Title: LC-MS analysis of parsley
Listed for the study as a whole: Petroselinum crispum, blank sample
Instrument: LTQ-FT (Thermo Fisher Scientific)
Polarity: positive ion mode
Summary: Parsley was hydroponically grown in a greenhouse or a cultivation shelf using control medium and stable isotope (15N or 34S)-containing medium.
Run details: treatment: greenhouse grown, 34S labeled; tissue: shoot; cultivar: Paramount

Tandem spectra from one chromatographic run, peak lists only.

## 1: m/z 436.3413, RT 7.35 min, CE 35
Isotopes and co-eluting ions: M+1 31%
mz,intensity
390.9577,100
390.3531,11
148.9410,3
419.1886,3
278.8642,3

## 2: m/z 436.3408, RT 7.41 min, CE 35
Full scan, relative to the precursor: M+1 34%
mz,intensity
391.0132,100
390.3750,9
278.9433,3
149.0290,2

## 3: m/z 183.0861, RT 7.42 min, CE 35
mz,intensity
141.9323,100
165.0583,22
146.9926,11
128.9869,2
123.0471,2

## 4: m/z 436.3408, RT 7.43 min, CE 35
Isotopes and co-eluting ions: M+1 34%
mz,intensity
391.9465,100
420.2990,5
148.8888,4
380.0956,2
421.1500,2

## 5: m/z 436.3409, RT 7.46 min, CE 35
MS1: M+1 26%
mz,intensity
390.9566,100
419.0241,2
148.9778,2

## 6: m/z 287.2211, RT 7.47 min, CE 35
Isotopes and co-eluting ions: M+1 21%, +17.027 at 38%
mz,intensity
203.1042,100
269.1988,73
241.0346,34
225.0148,19
259.1030,17
269.9904,12
202.0679,12
227.0093,11
124.9186,10
257.2008,10
161.0480,9
145.1852,9
245.9729,9
245.0449,8
229.0633,8
200.8580,7
243.1355,7
242.2565,7
222.9898,6
174.8880,6
231.2641,6
217.1053,5

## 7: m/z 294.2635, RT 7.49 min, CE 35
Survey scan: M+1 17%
mz,intensity
249.0731,100
276.1178,4
252.9303,3

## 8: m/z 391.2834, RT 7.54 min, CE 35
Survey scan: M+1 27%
mz,intensity
149.0272,100
150.0402,40
166.9991,25
278.9287,22
279.9630,20
168.0883,11
350.9201,7
302.8768,7
259.9110,4
334.0916,3
375.1573,3
347.7762,3
346.0707,2

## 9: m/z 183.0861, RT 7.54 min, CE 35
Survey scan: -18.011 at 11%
mz,intensity
141.8428,100
164.9538,22
147.0262,14
129.0072,2
123.0136,2

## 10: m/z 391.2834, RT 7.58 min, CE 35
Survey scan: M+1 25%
mz,intensity
148.9582,100
149.9310,49
278.9857,18
167.0414,15
260.7267,12
375.2046,11
280.0659,11
168.0073,9
350.8524,4
345.9619,4
302.8188,4
347.2438,3

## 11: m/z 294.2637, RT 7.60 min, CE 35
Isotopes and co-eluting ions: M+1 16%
mz,intensity
249.0280,100
252.9276,4
173.0627,2

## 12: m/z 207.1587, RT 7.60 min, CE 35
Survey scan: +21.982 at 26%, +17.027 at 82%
mz,intensity
150.9783,100
133.0039,49
189.0057,34
145.0205,32
88.9952,30
147.1023,5
176.1137,4
129.0216,3
118.9622,3
161.0179,3
165.0546,3
137.1346,3
179.0494,3
123.0864,3
165.9616,3
163.0004,2
149.0640,2

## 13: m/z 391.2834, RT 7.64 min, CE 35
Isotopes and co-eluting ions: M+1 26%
mz,intensity
148.9203,100
150.0440,50
279.9210,32
166.9615,25
278.9594,18
373.7205,7
375.1444,6
346.0733,6
350.7740,6
260.9272,6
168.1073,6
259.8980,3
162.1031,3
303.2065,2

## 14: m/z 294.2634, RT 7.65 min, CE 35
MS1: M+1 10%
mz,intensity
248.9354,100
172.9563,3
276.2177,3

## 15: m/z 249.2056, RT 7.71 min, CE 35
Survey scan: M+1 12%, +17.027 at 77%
mz,intensity
173.0225,100
114.9553,36
231.0748,13
116.9433,11
174.9392,11
100.9725,4
202.8799,4
132.9128,2
191.1553,2

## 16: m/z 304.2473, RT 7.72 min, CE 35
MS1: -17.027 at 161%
mz,intensity
286.9951,100
262.8849,92
286.3041,92
263.9146,37
258.9191,34
203.1019,16
280.8775,15
283.6943,15
219.0277,12
183.0660,9
199.1494,7
240.8157,6
214.0847,5
189.0405,5
257.8508,5
155.0643,5
199.9459,5
171.1037,4
245.9198,3
207.9417,3
277.0188,2
295.2781,2

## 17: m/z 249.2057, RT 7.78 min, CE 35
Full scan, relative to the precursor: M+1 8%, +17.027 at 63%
mz,intensity
172.9298,100
114.8690,29
231.1053,12
116.9957,12
175.1413,6
100.8512,5
203.0051,4
193.2025,3
221.1178,2
133.0257,2

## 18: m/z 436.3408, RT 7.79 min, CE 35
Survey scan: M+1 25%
mz,intensity
392.0078,100
395.8015,8
418.9631,6
419.7410,5
149.0834,5
413.9558,3
409.1714,2
421.1967,2

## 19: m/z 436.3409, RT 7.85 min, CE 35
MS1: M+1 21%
mz,intensity
390.9299,100

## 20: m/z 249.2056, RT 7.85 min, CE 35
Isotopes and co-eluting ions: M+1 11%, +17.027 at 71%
mz,intensity
172.9777,100
114.9332,30
231.0338,16
116.9593,10
100.9632,6
174.9190,6
203.1282,4
123.1270,3
191.0374,3
193.0435,3
133.0238,2

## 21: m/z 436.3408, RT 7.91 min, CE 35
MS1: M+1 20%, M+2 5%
mz,intensity
391.0197,100
149.1298,3
417.8769,2

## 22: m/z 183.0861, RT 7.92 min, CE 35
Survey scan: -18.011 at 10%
mz,intensity
141.8485,100
165.0275,24
147.0233,11
128.9292,2
122.9861,2

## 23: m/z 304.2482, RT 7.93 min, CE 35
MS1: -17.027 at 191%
mz,intensity
262.8574,100
286.9299,71
286.2623,28
280.7136,20
258.2019,15
218.9688,14
198.9843,12
263.8563,10
259.0885,6
269.2601,4
182.9963,4
243.9367,3
228.9803,3
283.2389,3
259.7937,3
253.0317,3
246.2659,3
268.2822,3
107.0865,2
240.8704,2
203.1261,2

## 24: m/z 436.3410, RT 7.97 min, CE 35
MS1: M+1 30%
mz,intensity
390.9394,100
148.9891,3

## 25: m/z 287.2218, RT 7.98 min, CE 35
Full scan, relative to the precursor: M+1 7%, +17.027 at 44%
mz,intensity
203.0186,100
269.2296,40
224.9135,30
241.0981,24
246.0780,14
175.0396,10
213.1998,10
186.9459,10
223.0099,9
269.8956,8
200.9556,8
242.0302,7
217.0461,6
124.9216,6
245.2932,6
255.2207,6
111.1117,6
209.0929,5
247.0558,5
188.9325,4
162.8076,4
177.1579,3

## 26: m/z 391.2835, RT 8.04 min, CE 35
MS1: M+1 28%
mz,intensity
148.9830,100
149.9781,41
166.9106,24
279.9995,23
278.7230,11
351.0266,9
167.8422,7
261.9427,7
260.7349,6
347.0413,5
259.9361,2
368.7080,2
346.3873,2

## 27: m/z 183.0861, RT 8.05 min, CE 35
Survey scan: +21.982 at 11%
mz,intensity
141.8279,100
164.9182,22
146.9429,12
129.0992,3
122.9888,2

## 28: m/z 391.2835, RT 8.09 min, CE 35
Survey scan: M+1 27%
mz,intensity
148.9587,100
149.9315,39
280.0429,28
167.1036,15
260.7360,13
168.0012,12
278.9925,12
374.7214,9
261.8866,8
259.8759,4
373.7713,4
364.4117,3
345.7187,2
298.0977,2

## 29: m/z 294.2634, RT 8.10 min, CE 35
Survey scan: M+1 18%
mz,intensity
248.9709,100
276.0152,4
252.8364,2
172.9994,2

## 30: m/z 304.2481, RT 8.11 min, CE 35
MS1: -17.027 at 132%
mz,intensity
262.8815,100
286.9764,80
286.2079,73
263.8566,22
258.7282,13
280.7101,12
240.8953,10
257.7918,6
199.2464,6
215.9622,5
181.1091,4
143.1008,4
281.7613,4
294.8226,4
272.9487,4
276.7642,3
260.2004,3
261.3125,3
193.9560,3
289.3346,3
245.8387,3
244.9330,2
